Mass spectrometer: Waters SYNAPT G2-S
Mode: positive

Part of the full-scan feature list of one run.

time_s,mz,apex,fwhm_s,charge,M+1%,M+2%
7,214.914,5.1e2,14,-,-,-
18,209.924,6.6e2,22,-,-,-
32,301.077,5.2e2,21,-,-,-
41,171.145,4.9e2,9,-,-,-
50,190.928,5.5e2,8,-,-,-
50,214.916,5.3e2,12,-,-,-
63,230.887,6.6e2,8,-,-,-
66,139.983,7.2e2,21,-,-,-
66,192.155,5.3e2,14,-,-,-
69,114.959,4.9e2,13,-,-,-
74,162.108,1.9e4,7,1,8,-
74,103.032,1.0e3,7,-,-,-
78,131.924,3.2e3,9,-,-,-
80,133.922,7.9e2,8,-,-,-
80,90.897,5.7e2,4,-,-,-
90,209.924,5.4e2,19,-,-,-
93,127.973,5.5e2,41,-,-,-
95,139.982,5.4e2,24,-,-,-
97,230.887,6.2e2,9,-,-,-
106,170.973,5.8e2,5,-,-,-
119,171.145,5.1e2,12,-,-,-
123,192.155,5.3e2,23,-,-,-
129,230.886,5.3e2,12,-,-,-
133,139.983,5.2e2,24,-,-,-
174,171.145,5.6e2,26,-,-,-
178,137.958,4.9e2,7,-,-,-
179,170.973,5.3e2,19,-,-,-
186,194.114,5.0e2,7,-,-,-
189,192.155,5.2e2,10,-,-,-
202,139.982,5.1e2,25,-,-,-
204,230.887,5.5e2,5,-,-,-
215,104.002,6.0e2,7,-,-,-
217,301.077,5.2e2,7,-,-,-
218,191.936,6.1e2,7,-,-,-
228,127.974,5.5e2,9,-,-,-
229,230.890,5.3e2,10,-,-,-
233,200.142,5.2e2,9,-,-,-
237,139.983,5.4e2,11,-,-,-
240,191.139,9.8e2,32,-,-,-
257,156.036,5.0e2,5,-,-,-
266,194.114,5.8e2,17,-,-,-
274,173.074,7.8e2,22,-,-,-
278,204.156,1.9e3,5,1,14,-
294,171.144,5.2e2,3,-,-,-
299,217.102,2.8e3,18,1,12,-
303,182.958,5.0e2,4,-,-,-
306,139.982,5.3e2,7,-,-,-
312,485.371,9.4e2,5,1,47,-
316,219.052,1.0e3,26,-,-,-
319,157.078,1.3e3,24,-,-,-
326,485.372,5.2e2,5,-,-,-
326,139.983,5.8e2,9,-,-,-
328,261.130,1.6e3,9,-,-,-
329,239.147,5.4e2,7,-,-,-
330,156.037,4.9e2,5,-,-,-
334,219.050,5.0e2,3,-,-,-
346,194.114,5.4e2,4,-,-,-
348,316.214,8.1e2,4,1,27,-
350,305.158,9.8e2,6,-,-,-
350,301.077,5.1e2,22,-,-,-
351,283.175,8.3e2,4,-,-,-
354,104.002,6.4e2,8,-,-,-
364,192.156,5.5e2,15,-,-,-
371,349.187,1.1e3,4,-,-,-
371,200.140,5.0e2,4,-,-,-
372,327.206,1.3e3,6,1,14,-
373,104.002,7.1e2,10,-,-,-
373,231.118,5.7e2,20,-,-,-
377,214.914,4.9e2,9,-,-,-
385,195.908,5.2e2,4,-,-,-
386,213.107,1.9e3,15,1,13,-
386,284.295,5.3e2,7,-,-,-
389,371.233,1.3e3,6,-,-,-
389,393.215,1.1e3,6,-,-,-
389,388.262,5.1e2,9,-,-,-
391,173.075,7.6e2,8,-,-,-
395,171.145,5.8e2,14,-,-,-
397,200.141,5.7e2,9,-,-,-
398,215.123,1.6e4,13,1,9,3
398,277.096,9.0e2,14,-,-,-
398,300.198,6.9e2,5,2,41,-
399,231.095,5.4e2,8,-,-,-
404,104.002,7.5e2,10,-,-,-
406,415.261,1.1e3,6,-,-,-
406,432.292,1.0e3,8,-,-,-
407,156.037,5.3e2,12,-,-,-
408,125.980,5.0e2,5,-,-,-
416,192.157,7.0e2,7,-,-,-
417,504.353,5.4e2,3,-,-,-
418,476.318,1.7e3,9,-,-,-
418,481.274,1.1e3,3,-,-,-
419,459.291,8.1e2,5,-,-,-
419,157.078,5.3e2,7,-,-,-
420,104.002,7.5e2,15,-,-,-
425,217.102,9.0e2,15,-,-,-
426,520.346,1.9e3,5,-,-,-
427,503.320,5.1e2,6,-,-,-
429,102.006,7.4e2,6,-,-,-
431,172.107,4.9e2,7,-,-,-
435,84.953,1.8e3,218,-,-,-
435,564.375,1.4e3,4,1,23,-
442,184.108,5.0e2,5,-,-,-
442,217.104,5.0e2,7,-,-,-
443,130.960,6.9e2,13,-,-,-
445,357.218,5.0e2,4,-,-,-
451,260.184,1.3e3,3,-,-,-
456,182.186,7.1e3,7,1,13,-
457,271.151,4.9e3,8,1,15,-
457,102.006,5.9e2,28,-,-,-
459,273.167,3.3e4,9,1,13,-
459,289.141,1.0e3,10,1,22,-
459,335.141,9.7e2,9,-,-,-
464,239.087,1.9e4,11,1,8,-
464,217.104,7.2e3,11,1,9,-
464,173.076,4.8e3,11,1,12,-
464,155.065,3.0e3,11,-,-,-
464,111.038,1.4e3,9,-,-,-
464,291.113,8.1e2,9,-,-,-
464,199.093,7.9e2,14,-,-,-
468,229.139,8.2e3,13,1,11,-
468,243.118,8.0e2,13,-,-,-
468,158.185,5.0e2,19,-,-,-
480,227.056,5.3e2,6,-,-,-
482,185.111,4.7e3,7,1,11,-
484,200.143,5.8e2,13,-,-,-
487,257.135,1.2e4,8,1,13,-
487,236.165,1.7e3,20,-,-,-
487,258.138,1.5e3,11,-,-,-
487,104.064,8.5e2,14,-,-,-
487,237.168,6.0e2,9,-,-,-
487,273.109,5.9e2,9,-,-,-
487,241.067,5.1e2,5,-,-,-
488,192.156,5.9e2,12,-,-,-
493,177.123,1.7e3,9,-,-,-
494,331.212,8.9e3,8,1,17,-
494,309.229,6.3e2,9,-,-,-
495,255.119,2.9e3,5,1,9,-
495,137.982,1.9e3,222,-,-,-
495,347.185,7.6e2,8,-,-,-
495,274.170,6.0e2,13,-,-,-
497,179.102,5.8e2,7,-,-,-
499,329.195,1.5e3,7,1,23,-
501,190.929,5.5e2,33,-,-,-
502,161.091,2.0e3,6,1,8,-
502,171.145,1.3e3,9,-,-,-
502,133.059,8.3e2,9,-,-,-
505,233.076,1.5e4,7,1,10,-
505,149.054,6.3e3,8,1,9,-
505,105.027,1.2e3,7,-,-,-
505,118.059,6.9e2,12,-,-,-
508,271.152,7.2e2,13,-,-,-
508,182.957,5.0e2,29,-,-,-
510,211.061,6.0e2,10,-,-,-
512,277.105,1.6e3,12,-,-,-
512,213.107,1.2e3,17,-,-,-
512,178.064,6.8e2,16,-,-,-
512,281.051,4.9e2,42,-,-,-
514,301.163,1.3e3,7,-,-,-
514,151.108,8.1e2,8,-,-,-
515,108.998,7.0e2,7,-,-,-
515,199.127,6.5e2,7,-,-,-
518,232.987,2.8e3,7,-,-,-
518,234.985,1.8e3,8,-,-,-
518,170.992,1.4e3,7,-,-,-
522,125.090,5.1e2,13,-,-,-
523,96.954,4.4e3,242,1,5,-
523,367.272,5.4e2,16,-,-,-
526,389.257,1.2e3,10,1,19,-
528,315.180,1.0e4,8,1,16,-
528,331.154,9.5e2,9,-,-,-
528,91.014,5.4e2,22,-,-,-
531,137.036,5.8e3,36,1,14,5
531,280.097,1.3e3,199,-,-,-
531,126.965,5.0e2,35,-,-,-
534,76.998,1.1e3,35,-,-,-
534,178.064,8.5e2,23,-,-,-
534,252.024,7.1e2,32,1,28,-
535,174.008,6.7e2,32,-,-,-
535,118.025,5.5e2,18,-,-,-
536,235.045,5.9e2,12,-,-,-
537,130.961,9.1e2,5,-,-,-
537,151.052,6.4e2,22,-,-,-
537,112.949,6.1e2,17,-,-,-
540,313.165,3.0e3,6,-,-,-
540,173.160,9.4e2,9,-,-,-
544,266.173,1.1e3,6,-,-,-
544,413.275,5.4e2,10,-,-,-
548,182.956,5.6e2,16,-,-,-
548,124.081,5.1e2,14,-,-,-
549,157.079,5.0e2,14,-,-,-
552,268.966,4.3e3,6,-,-,-
552,270.963,4.1e3,6,-,-,-
552,404.308,1.5e3,9,1,26,-
552,272.960,1.3e3,6,-,-,-
552,206.971,1.3e3,6,-,-,-
552,144.976,1.2e3,7,-,-,-
552,208.967,7.3e2,6,-,-,-
552,142.960,5.6e2,6,-,-,-
552,170.992,5.3e2,8,-,-,-
553,386.296,5.9e2,15,-,-,-
